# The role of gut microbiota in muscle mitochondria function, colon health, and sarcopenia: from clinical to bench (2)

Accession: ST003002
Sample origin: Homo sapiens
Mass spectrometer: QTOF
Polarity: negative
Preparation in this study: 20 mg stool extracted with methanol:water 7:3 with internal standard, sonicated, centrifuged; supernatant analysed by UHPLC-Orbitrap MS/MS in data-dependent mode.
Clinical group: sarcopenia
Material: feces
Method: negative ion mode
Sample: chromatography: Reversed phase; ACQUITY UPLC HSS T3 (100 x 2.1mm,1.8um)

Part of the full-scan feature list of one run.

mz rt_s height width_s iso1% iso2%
393.893 211 3.2e2 20 - -
190.051 212 1.5e3 3 - -
171.067 212 3.0e2 6 - -
145.061 212 2.7e2 5 - -
195.103 212 1.1e3 3 - -
146.062 212 7.0e2 2 - -
399.934 212 5.1e2 2 - -
250.109 212 5.0e2 2 - -
261.075 212 4.7e2 2 - -
401.930 212 4.3e2 2 - -
365.953 212 3.3e2 2 - -
141.057 212 3.0e2 2 - -
369.886 212 2.9e2 2 - -
541.182 213 6.3e2 3 - -
269.951 213 6.1e2 19 - -
363.954 213 6.0e2 2 - -
568.202 213 5.9e2 3 - -
271.948 213 4.4e2 18 - -
358.197 213 4.4e2 4 - -
603.172 213 2.8e2 2 - -
349.977 214 1.0e3 2 - -
457.163 214 8.8e2 3 - -
206.082 214 5.4e2 3 - -
323.902 214 4.9e2 23 - -
455.149 214 4.6e2 4 - -
649.248 214 1.1e3 3 33 -
387.951 214 8.6e2 3 - -
385.954 214 7.8e2 4 - -
351.974 214 5.9e2 3 - -
565.227 214 5.6e2 4 - -
321.905 214 5.4e2 12 - -
321.145 214 5.4e2 3 - -
392.098 214 4.2e2 4 - -
301.107 214 3.8e2 3 - -
166.866 214 3.3e2 6 - -
285.929 215 1.0e3 14 - -
115.077 215 8.6e2 2 - -
367.095 215 7.6e2 3 - -
254.949 215 3.0e2 6 - -
491.956 215 2.8e2 2 - -
176.837 215 9.6e2 33 - -
505.133 215 9.2e2 3 - -
179.035 215 3.1e2 4 - -
377.124 216 1.4e3 3 - -
499.913 216 5.0e2 3 - -
241.108 216 1.1e3 3 - -
421.008 216 1.0e3 3 - -
424.049 216 8.1e2 4 - -
107.051 216 6.4e2 4 - -
408.018 216 6.0e2 3 - -
459.020 216 5.6e2 3 - -
442.990 216 5.0e2 3 - -
222.053 216 4.8e2 4 - -
133.029 216 4.5e2 3 - -
148.017 216 4.2e2 2 - -
105.035 216 4.1e2 2 - -
380.998 216 3.3e2 2 - -
338.064 217 8.6e2 4 - -
437.038 217 8.3e2 3 - -
115.004 217 7.4e2 3 - -
287.925 217 5.6e2 16 - -
328.118 217 5.1e2 5 - -
421.075 217 4.9e2 5 - -
397.028 217 4.7e2 3 - -
193.014 217 4.2e2 3 - -
374.124 217 3.8e2 2 - -
71.014 217 3.4e2 2 - -
699.116 217 3.4e2 2 - -
121.029 217 1.0e3 6 - -
435.092 218 1.3e3 3 19 -
349.129 218 9.8e2 3 - -
285.170 218 8.2e2 5 - -
358.197 218 5.4e2 4 - -
217.108 219 5.0e2 3 - -
161.062 219 7.2e2 4 - -
99.082 219 6.7e2 40 - -
598.355 219 6.3e2 3 - -
119.037 219 4.7e2 31 - -
166.833 219 2.8e2 10 - -
243.043 220 1.0e3 3 - -
371.901 220 7.6e2 3 - -
122.037 220 6.6e2 2 - -
245.040 220 5.8e2 2 - -
335.924 220 5.8e2 2 - -
136.077 220 5.0e2 2 - -
358.950 220 3.6e2 3 - -
93.035 220 1.3e3 3 - -
285.005 220 9.5e2 3 - -
384.140 220 7.8e2 2 - -
367.095 220 6.8e2 3 - -
495.971 220 6.2e2 3 - -
419.111 220 4.8e2 2 - -
359.120 220 4.3e2 6 - -
503.118 220 4.1e2 3 - -
89.007 220 3.6e2 14 - -
330.134 221 1.4e3 4 - -
210.041 221 1.4e3 3 - -
250.033 221 1.2e3 3 - -
369.109 221 1.1e3 3 - -
455.982 221 1.1e3 4 25 -
